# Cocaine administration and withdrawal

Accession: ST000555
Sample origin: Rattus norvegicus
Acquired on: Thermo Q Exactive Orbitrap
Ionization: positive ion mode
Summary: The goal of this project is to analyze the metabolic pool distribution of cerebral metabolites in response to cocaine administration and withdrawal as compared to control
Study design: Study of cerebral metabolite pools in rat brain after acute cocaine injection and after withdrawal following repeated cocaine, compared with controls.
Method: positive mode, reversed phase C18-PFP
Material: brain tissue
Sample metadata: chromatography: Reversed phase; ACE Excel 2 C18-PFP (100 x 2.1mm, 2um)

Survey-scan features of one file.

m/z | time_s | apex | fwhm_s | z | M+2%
731.1 | 184 | 4.8e4 | 4 | - | -
674.9 | 184 | 4.8e4 | 2 | - | -
172.2 | 184 | 4.3e4 | 31 | - | -
508.1 | 184 | 4.0e4 | 3 | - | -
481.4 | 184 | 4.0e4 | 2 | - | -
953.8 | 184 | 3.7e4 | 5 | - | -
819.2 | 184 | 3.7e4 | 4 | - | -
459.3 | 184 | 3.4e4 | 2 | 1 | -
669.6 | 184 | 3.4e4 | 4 | - | -
411.9 | 184 | 3.3e4 | 2 | - | -
746.9 | 184 | 3.1e4 | 8 | - | -
473.6 | 184 | 3.1e4 | 4 | - | -
984.1 | 184 | 2.6e4 | 7 | 1 | -
600.4 | 185 | 6.3e4 | 3 | 1 | -
763.5 | 185 | 6.1e4 | 2 | - | -
817.5 | 185 | 6.1e4 | 4 | - | -
803.2 | 185 | 6.0e4 | 3 | - | -
878.1 | 185 | 5.5e4 | 2 | - | -
737.7 | 185 | 5.2e4 | 3 | - | -
653.1 | 185 | 5.1e4 | 4 | - | -
639.2 | 185 | 4.8e4 | 2 | - | -
586.9 | 185 | 4.7e4 | 3 | - | -
638.2 | 185 | 3.3e4 | 6 | - | -
870.5 | 185 | 3.1e4 | 5 | - | -
670.8 | 185 | 2.8e4 | 5 | - | -
662.9 | 185 | 2.8e4 | 4 | - | -
877.4 | 185 | 1.1e5 | 2 | 1 | -
174.2 | 185 | 6.1e4 | 3 | - | -
823.6 | 185 | 6.0e4 | 5 | - | -
621.4 | 185 | 5.4e4 | 4 | - | -
644.3 | 185 | 4.1e4 | 4 | - | -
797.5 | 185 | 4.0e4 | 7 | - | -
948.3 | 185 | 3.8e4 | 5 | - | -
620.2 | 185 | 3.7e4 | 4 | - | -
615.8 | 185 | 3.1e4 | 4 | - | -
585.5 | 185 | 7.4e4 | 3 | - | -
378.2 | 185 | 5.8e4 | 3 | 1 | -
816.8 | 185 | 5.3e4 | 3 | - | -
954.5 | 185 | 3.7e4 | 3 | - | -
859.4 | 185 | 3.7e4 | 6 | - | -
746.5 | 185 | 2.8e4 | 4 | - | -
851.9 | 185 | 2.6e4 | 3 | - | -
976.8 | 186 | 9.2e4 | 2 | - | -
711.4 | 186 | 8.2e4 | 2 | - | -
763.0 | 186 | 7.9e4 | 4 | - | -
380.2 | 186 | 5.5e4 | 3 | - | -
947.9 | 186 | 4.3e4 | 2 | - | -
837.9 | 186 | 3.9e4 | 5 | - | -
852.9 | 186 | 3.9e4 | 2 | - | -
721.4 | 186 | 3.8e4 | 4 | - | -
614.5 | 186 | 3.8e4 | 3 | - | -
853.8 | 186 | 3.6e4 | 3 | - | -
996.4 | 186 | 3.5e4 | 5 | 1 | -
653.6 | 186 | 3.5e4 | 4 | - | -
691.6 | 186 | 3.5e4 | 3 | - | -
833.3 | 186 | 2.9e4 | 10 | - | -
846.1 | 186 | 2.9e4 | 8 | - | -
918.3 | 186 | 2.9e4 | 5 | - | -
989.1 | 186 | 2.7e4 | 5 | - | -
190.1 | 186 | 2.6e4 | 3 | - | -
913.2 | 186 | 2.6e4 | 3 | - | -
652.1 | 186 | 9.9e4 | 2 | - | -
267.1 | 186 | 9.9e4 | 2 | 1 | -
828.6 | 186 | 9.1e4 | 4 | 1 | -
824.3 | 186 | 8.7e4 | 2 | 1 | -
156.1 | 186 | 8.3e4 | 2 | - | -
968.6 | 186 | 6.9e4 | 3 | 1 | -
827.2 | 186 | 6.9e4 | 3 | - | -
155.1 | 186 | 5.6e4 | 21 | - | -
348.2 | 186 | 5.5e4 | 2 | 1 | 22
799.3 | 186 | 5.2e4 | 3 | - | -
764.9 | 186 | 4.9e4 | 2 | - | -
744.5 | 186 | 4.6e4 | 2 | - | -
773.8 | 186 | 4.6e4 | 3 | - | -
677.5 | 186 | 4.1e4 | 2 | - | -
574.0 | 186 | 3.9e4 | 2 | - | -
671.6 | 186 | 3.9e4 | 2 | - | -
836.4 | 186 | 3.8e4 | 3 | - | -
692.7 | 186 | 3.7e4 | 4 | - | -
859.9 | 186 | 3.6e4 | 5 | - | -
569.3 | 186 | 3.6e4 | 4 | - | -
690.8 | 186 | 3.6e4 | 2 | - | -
639.6 | 186 | 3.5e4 | 2 | - | -
277.1 | 186 | 3.4e4 | 3 | - | -
783.6 | 186 | 3.4e4 | 4 | - | -
301.9 | 186 | 3.3e4 | 2 | - | -
864.7 | 186 | 3.3e4 | 3 | 1 | -
936.5 | 186 | 3.2e4 | 9 | - | -
622.7 | 186 | 3.2e4 | 3 | - | -
879.2 | 186 | 3.1e4 | 2 | - | -
681.3 | 186 | 2.9e4 | 4 | - | -
655.5 | 186 | 2.9e4 | 3 | - | -
809.3 | 186 | 2.9e4 | 3 | - | -
730.7 | 186 | 2.9e4 | 3 | - | -
890.8 | 186 | 2.9e4 | 8 | - | -
868.9 | 186 | 2.8e4 | 8 | - | -
696.8 | 186 | 2.8e4 | 7 | - | -
623.8 | 186 | 2.6e4 | 4 | - | -
327.2 | 186 | 2.6e4 | 4 | - | -
811.6 | 187 | 1.1e5 | 2 | 1 | -
454.9 | 187 | 1.0e5 | 2 | 1 | -
785.9 | 187 | 8.8e4 | 3 | - | -
138.2 | 187 | 8.2e4 | 3 | - | -
701.4 | 187 | 7.9e4 | 2 | - | -
802.6 | 187 | 4.5e4 | 5 | - | -
751.4 | 187 | 4.4e4 | 4 | - | -
861.8 | 187 | 4.1e4 | 2 | - | -
875.6 | 187 | 3.9e4 | 3 | - | -
771.9 | 187 | 3.8e4 | 4 | - | -
769.1 | 187 | 3.7e4 | 9 | - | -
692.1 | 187 | 3.4e4 | 2 | - | -
311.3 | 187 | 2.6e4 | 3 | - | -
656.7 | 187 | 2.6e4 | 2 | - | -
752.8 | 187 | 1.1e5 | 4 | - | -
855.2 | 187 | 7.5e4 | 2 | 1 | -
785.6 | 187 | 5.7e4 | 4 | - | -
798.2 | 187 | 5.7e4 | 2 | - | -
925.6 | 187 | 5.6e4 | 3 | 1 | -
779.9 | 187 | 4.7e4 | 5 | - | -
750.6 | 187 | 3.7e4 | 2 | - | -
679.7 | 187 | 3.4e4 | 4 | - | -
276.0 | 187 | 2.8e4 | 2 | - | -
693.5 | 187 | 2.8e4 | 3 | - | -
961.2 | 187 | 2.7e4 | 3 | 1 | -
347.3 | 187 | 2.6e4 | 4 | - | -
684.3 | 187 | 1.1e5 | 3 | 1 | -
854.9 | 187 | 7.7e4 | 3 | 1 | -
565.0 | 187 | 6.7e4 | 2 | - | -
759.7 | 187 | 6.0e4 | 3 | - | -
805.4 | 187 | 5.7e4 | 4 | - | -
708.6 | 187 | 3.9e4 | 2 | 1 | -
724.4 | 187 | 3.6e4 | 3 | - | -
926.4 | 187 | 3.5e4 | 4 | - | -
701.0 | 187 | 3.3e4 | 3 | - | -
741.3 | 187 | 3.3e4 | 4 | - | -
888.6 | 187 | 3.1e4 | 2 | - | -
304.2 | 187 | 3.0e4 | 2 | - | -
706.3 | 187 | 2.9e4 | 6 | - | -
346.3 | 187 | 2.8e4 | 2 | - | -
293.3 | 187 | 2.7e4 | 2 | - | -
849.6 | 187 | 2.7e4 | 6 | - | -
694.6 | 188 | 8.0e4 | 3 | - | -
707.9 | 188 | 4.9e4 | 3 | - | -
638.6 | 188 | 4.7e4 | 4 | - | -
188.1 | 188 | 4.5e4 | 20 | - | -
664.2 | 188 | 3.5e4 | 6 | 1 | -
727.9 | 188 | 3.3e4 | 7 | - | -
690.3 | 188 | 3.2e4 | 4 | - | -
958.1 | 188 | 3.0e4 | 5 | - | -
768.6 | 188 | 2.6e4 | 2 | - | -
664.6 | 188 | 6.8e4 | 2 | - | -
909.4 | 188 | 5.6e4 | 2 | 1 | -
772.5 | 188 | 4.6e4 | 2 | - | -
826.1 | 188 | 4.4e4 | 5 | - | -
766.0 | 188 | 3.9e4 | 4 | - | -
803.9 | 188 | 3.9e4 | 2 | - | -
767.0 | 188 | 3.5e4 | 4 | - | -
506.3 | 188 | 3.1e4 | 3 | - | -
584.7 | 188 | 3.1e4 | 11 | - | -
673.0 | 188 | 3.0e4 | 6 | - | -
869.8 | 188 | 2.9e4 | 2 | - | -
307.3 | 188 | 2.7e4 | 4 | - | -
782.8 | 188 | 2.7e4 | 5 | - | -
876.7 | 188 | 2.7e4 | 4 | - | -
959.7 | 189 | 8.3e4 | 3 | - | -
748.4 | 189 | 6.6e4 | 4 | 1 | -
736.2 | 189 | 6.2e4 | 4 | - | -
830.1 | 189 | 5.3e4 | 2 | 1 | -
908.6 | 189 | 5.1e4 | 4 | - | -
794.8 | 189 | 3.1e4 | 5 | - | -
959.4 | 189 | 9.1e4 | 3 | - | -
594.4 | 189 | 5.3e4 | 2 | - | -
755.0 | 189 | 5.0e4 | 5 | - | -
715.3 | 189 | 2.8e4 | 2 | - | -
769.9 | 189 | 2.7e4 | 6 | - | -
960.6 | 189 | 9.0e4 | 2 | 1 | -
228.1 | 189 | 3.7e4 | 9 | - | -
597.7 | 189 | 3.6e4 | 3 | - | -
640.1 | 189 | 3.2e4 | 5 | 1 | -
848.5 | 189 | 2.8e4 | 4 | - | -
736.6 | 190 | 9.7e4 | 2 | - | -
661.7 | 190 | 4.9e4 | 4 | - | -
826.7 | 190 | 4.9e4 | 4 | - | -
688.3 | 190 | 4.5e4 | 3 | - | -
359.2 | 190 | 4.3e4 | 2 | - | -
645.5 | 190 | 2.8e4 | 5 | - | -
360.2 | 190 | 2.7e4 | 4 | - | -
753.6 | 190 | 5.6e4 | 4 | - | -
593.6 | 190 | 2.6e4 | 5 | - | -
981.2 | 190 | 2.6e4 | 3 | - | -
726.3 | 191 | 3.5e4 | 4 | - | -
503.3 | 191 | 3.5e4 | 2 | 1 | -
839.2 | 191 | 2.9e4 | 9 | 1 | -
880.3 | 191 | 2.8e4 | 3 | 1 | -
759.5 | 191 | 2.7e4 | 2 | - | -
610.1 | 191 | 2.6e4 | 2 | - | -
588.0 | 191 | 8.6e4 | 3 | - | -
791.9 | 191 | 7.3e4 | 2 | 1 | -
947.4 | 191 | 4.5e4 | 3 | - | -
732.4 | 191 | 4.4e4 | 3 | - | -
712.8 | 191 | 3.9e4 | 5 | - | -
605.6 | 191 | 3.9e4 | 2 | - | -
755.5 | 191 | 3.7e4 | 3 | 1 | -
734.8 | 191 | 3.7e4 | 4 | - | -
915.0 | 191 | 3.4e4 | 5 | 1 | -
730.3 | 191 | 3.0e4 | 5 | - | -
733.1 | 191 | 2.7e4 | 6 | - | -
660.0 | 191 | 2.7e4 | 3 | - | -
721.3 | 191 | 1.1e5 | 3 | - | -
583.4 | 191 | 7.3e4 | 4 | - | -
815.5 | 191 | 7.0e4 | 1 | - | -
853.7 | 191 | 5.9e4 | 2 | - | -
698.7 | 191 | 4.3e4 | 3 | - | -
232.1 | 191 | 4.2e4 | 5 | - | -
588.6 | 191 | 4.0e4 | 3 | - | -
362.2 | 191 | 3.2e4 | 3 | - | -
917.7 | 191 | 3.2e4 | 3 | - | -
176.1 | 191 | 3.1e4 | 11 | - | -
361.2 | 191 | 2.9e4 | 2 | - | -
908.3 | 191 | 2.6e4 | 5 | - | -
698.0 | 192 | 9.1e4 | 3 | - | -
809.3 | 192 | 6.1e4 | 3 | 1 | 23
938.7 | 192 | 5.1e4 | 2 | - | -
616.8 | 192 | 4.7e4 | 2 | - | -
191.1 | 192 | 4.3e4 | 3 | - | -
834.1 | 192 | 3.9e4 | 3 | - | -
313.2 | 192 | 3.6e4 | 3 | - | -
911.5 | 192 | 3.5e4 | 3 | 1 | -
810.0 | 192 | 3.4e4 | 3 | 1 | -
250.1 | 192 | 3.4e4 | 3 | - | -
881.7 | 192 | 3.2e4 | 3 | - | -
747.5 | 192 | 3.1e4 | 4 | - | -
788.7 | 192 | 2.9e4 | 3 | - | -
935.3 | 192 | 2.7e4 | 8 | - | -
828.3 | 192 | 2.7e4 | 3 | - | -
818.8 | 192 | 2.7e4 | 7 | - | -
770.7 | 192 | 9.0e4 | 2 | - | -
762.0 | 192 | 5.1e4 | 3 | - | -
705.9 | 192 | 4.4e4 | 2 | - | -
723.4 | 192 | 4.3e4 | 4 | 1 | -
923.4 | 192 | 4.2e4 | 2 | - | -
621.3 | 192 | 4.2e4 | 4 | - | -
162.1 | 192 | 3.8e4 | 20 | - | -
370.3 | 192 | 3.7e4 | 2 | - | -
946.2 | 192 | 3.5e4 | 3 | - | -
904.1 | 192 | 3.4e4 | 4 | - | -
671.9 | 192 | 3.3e4 | 2 | - | -
843.4 | 192 | 3.0e4 | 13 | - | -
767.3 | 192 | 2.8e4 | 5 | - | -
608.2 | 192 | 2.8e4 | 3 | - | -
778.1 | 192 | 2.7e4 | 2 | - | -
964.8 | 192 | 2.6e4 | 11 | - | -
709.1 | 192 | 2.6e4 | 5 | - | -
718.4 | 193 | 6.2e4 | 4 | - | -
704.6 | 193 | 5.7e4 | 3 | - | -
495.3 | 193 | 5.0e4 | 2 | - | -
496.3 | 193 | 3.5e4 | 3 | - | -
729.2 | 193 | 3.1e4 | 8 | - | -
725.3 | 193 | 2.9e4 | 4 | - | -
940.8 | 193 | 2.6e4 | 5 | - | -
892.6 | 193 | 1.1e5 | 3 | - | -
897.9 | 193 | 8.4e4 | 4 | - | -
759.2 | 193 | 3.9e4 | 3 | - | -
143.2 | 193 | 3.7e4 | 27 | - | -
726.7 | 193 | 2.7e4 | 5 | - | -
604.5 | 193 | 2.7e4 | 3 | - | -
315.2 | 194 | 9.7e4 | 2 | - | -
714.3 | 194 | 7.5e4 | 2 | - | -
813.9 | 194 | 5.2e4 | 8 | 1 | -
633.0 | 194 | 4.4e4 | 3 | 1 | -
813.2 | 194 | 4.2e4 | 4 | - | -
316.2 | 194 | 3.6e4 | 3 | - | -
727.5 | 194 | 3.2e4 | 8 | - | -
751.1 | 194 | 2.7e4 | 6 | - | -
748.8 | 194 | 2.6e4 | 6 | - | -
222.4 | 194 | 6.9e4 | 3 | - | -
791.0 | 194 | 5.4e4 | 3 | - | -
853.3 | 194 | 3.6e4 | 4 | - | -
994.3 | 194 | 9.9e4 | 2 | - | -
860.7 | 194 | 6.7e4 | 3 | - | -
840.9 | 194 | 4.7e4 | 3 | - | -
746.2 | 194 | 3.9e4 | 5 | - | -
550.3 | 194 | 2.9e4 | 3 | - | -
194.1 | 195 | 7.8e4 | 7 | - | -
688.7 | 195 | 6.0e4 | 2 | - | -
753.1 | 195 | 5.4e4 | 2 | - | -
840.2 | 195 | 5.3e4 | 2 | - | -
177.0 | 195 | 4.9e4 | 11 | - | -
752.0 | 195 | 3.2e4 | 3 | - | -
328.3 | 195 | 3.0e4 | 3 | - | -
802.4 | 195 | 2.9e4 | 3 | 1 | -
295.2 | 195 | 2.6e4 | 3 | - | -
903.2 | 195 | 1.0e5 | 3 | 1 | -
299.1 | 195 | 4.3e4 | 3 | - | -
861.3 | 195 | 4.2e4 | 3 | - | -
193.2 | 195 | 3.0e4 | 8 | - | -
835.1 | 195 | 3.0e4 | 3 | - | -
512.0 | 195 | 2.8e4 | 2 | - | -
842.9 | 195 | 2.6e4 | 3 | - | -
836.0 | 195 | 2.6e4 | 4 | 1 | -
192.1 | 196 | 9.5e4 | 3 | - | -
213.0 | 196 | 5.3e4 | 8 | - | -
247.2 | 196 | 4.0e4 | 3 | - | -
547.2 | 196 | 3.7e4 | 3 | - | -
253.2 | 196 | 3.0e4 | 5 | - | -
894.3 | 196 | 2.8e4 | 3 | - | -
95.0 | 196 | 3.2e4 | 6 | - | -
871.5 | 196 | 2.8e4 | 2 | 1 | -
742.8 | 196 | 2.6e4 | 2 | - | -
743.9 | 197 | 1.0e5 | 2 | 1 | -
798.0 | 197 | 4.3e4 | 5 | 1 | -
569.5 | 197 | 3.8e4 | 2 | - | -
462.4 | 197 | 5.0e4 | 2 | - | -
638.5 | 197 | 4.0e4 | 4 | 1 | -
880.2 | 197 | 3.3e4 | 4 | - | -
893.5 | 197 | 2.6e4 | 3 | - | -
262.1 | 197 | 5.9e4 | 3 | - | -
752.8 | 197 | 4.7e4 | 3 | 1 | -
463.4 | 197 | 4.7e4 | 2 | 1 | -
913.5 | 197 | 4.2e4 | 2 | - | -
144.2 | 197 | 3.0e4 | 22 | - | -
768.9 | 198 | 3.5e4 | 3 | 1 | -
147.1 | 198 | 3.3e4 | 19 | - | -
917.9 | 198 | 3.1e4 | 3 | - | -
128.2 | 198 | 3.0e4 | 26 | - | -
173.0 | 198 | 5.4e4 | 31 | - | -
753.6 | 198 | 5.0e4 | 3 | - | -
301.0 | 198 | 4.0e4 | 4 | - | -
934.6 | 198 | 2.7e4 | 5 | - | -
788.7 | 198 | 2.6e4 | 3 | - | -
333.1 | 199 | 2.6e4 | 3 | - | -
794.7 | 199 | 5.0e4 | 3 | - | -
280.1 | 199 | 3.9e4 | 4 | - | -
925.8 | 199 | 3.6e4 | 3 | - | -
818.6 | 199 | 3.3e4 | 2 | - | -
635.7 | 199 | 3.0e4 | 2 | - | -
617.1 | 199 | 2.8e4 | 3 | - | -
864.4 | 199 | 2.7e4 | 3 | - | -
707.4 | 199 | 7.2e4 | 2 | 1 | 22
350.3 | 199 | 3.9e4 | 2 | - | -
813.6 | 199 | 3.0e4 | 5 | - | -
682.4 | 199 | 3.0e4 | 3 | - | -
967.1 | 199 | 2.7e4 | 4 | - | -
197.1 | 200 | 1.0e5 | 5 | - | -
214.0 | 200 | 1.0e5 | 5 | - | -
702.5 | 200 | 4.1e4 | 3 | - | -
594.4 | 200 | 3.5e4 | 2 | - | -
859.5 | 200 | 3.2e4 | 4 | 1 | -
924.2 | 200 | 3.1e4 | 4 | - | -
343.1 | 200 | 2.8e4 | 2 | - | -
839.2 | 200 | 1.1e5 | 2 | 1 | -
896.0 | 200 | 9.1e4 | 3 | 1 | 25
948.5 | 200 | 6.7e4 | 2 | 1 | -
175.0 | 200 | 4.1e4 | 19 | - | -
475.5 | 200 | 2.7e4 | 3 | - | -
860.0 | 201 | 4.5e4 | 4 | - | -
874.6 | 201 | 3.3e4 | 4 | - | -
791.2 | 201 | 5.2e4 | 5 | 1 | -
613.5 | 202 | 3.7e4 | 2 | - | -
315.5 | 202 | 2.7e4 | 3 | - | -
184.2 | 202 | 1.1e5 | 3 | - | -
292.2 | 202 | 3.2e4 | 3 | - | -
931.8 | 202 | 3.1e4 | 4 | - | -
980.2 | 202 | 2.8e4 | 3 | - | -
826.9 | 202 | 2.7e4 | 3 | - | -
562.8 | 202 | 2.7e4 | 1 | - | -
882.7 | 203 | 3.1e4 | 3 | - | -
244.1 | 203 | 3.1e4 | 3 | - | -
739.6 | 203 | 3.6e4 | 2 | - | -
982.8 | 203 | 2.8e4 | 4 | 1 | -
996.6 | 203 | 2.8e4 | 6 | - | -
741.9 | 203 | 2.6e4 | 3 | - | -
355.1 | 204 | 3.3e4 | 2 | - | -
247.1 | 204 | 1.2e5 | 2 | 1 | -
220.9 | 204 | 9.2e4 | 2 | - | -
264.0 | 204 | 7.2e4 | 2 | - | -
372.3 | 204 | 5.1e4 | 3 | 1 | -
918.5 | 204 | 4.2e4 | 6 | - | -
886.2 | 204 | 3.8e4 | 3 | - | -
277.1 | 204 | 3.2e4 | 3 | - | -
922.9 | 204 | 3.1e4 | 4 | - | -
263.3 | 204 | 2.7e4 | 2 | - | -
265.1 | 204 | 2.7e4 | 3 | - | -
469.3 | 205 | 1.2e5 | 3 | - | -
187.0 | 205 | 8.3e4 | 19 | - | -
932.9 | 205 | 2.7e4 | 6 | 1 | -
130.2 | 205 | 1.1e5 | 2 | - | -
870.5 | 205 | 1.0e5 | 3 | - | -
622.1 | 205 | 7.1e4 | 2 | - | -
208.2 | 205 | 5.6e4 | 3 | - | -
131.2 | 205 | 4.1e4 | 11 | - | -
225.1 | 205 | 3.0e4 | 3 | - | -
952.7 | 205 | 2.8e4 | 2 | - | -
582.2 | 205 | 2.7e4 | 2 | - | -
708.5 | 205 | 8.6e4 | 5 | - | -
725.6 | 205 | 7.0e4 | 3 | 1 | -
850.7 | 205 | 5.7e4 | 3 | - | -
166.2 | 206 | 1.1e5 | 3 | - | -
756.3 | 206 | 3.4e4 | 5 | - | -
689.5 | 206 | 3.1e4 | 2 | - | -
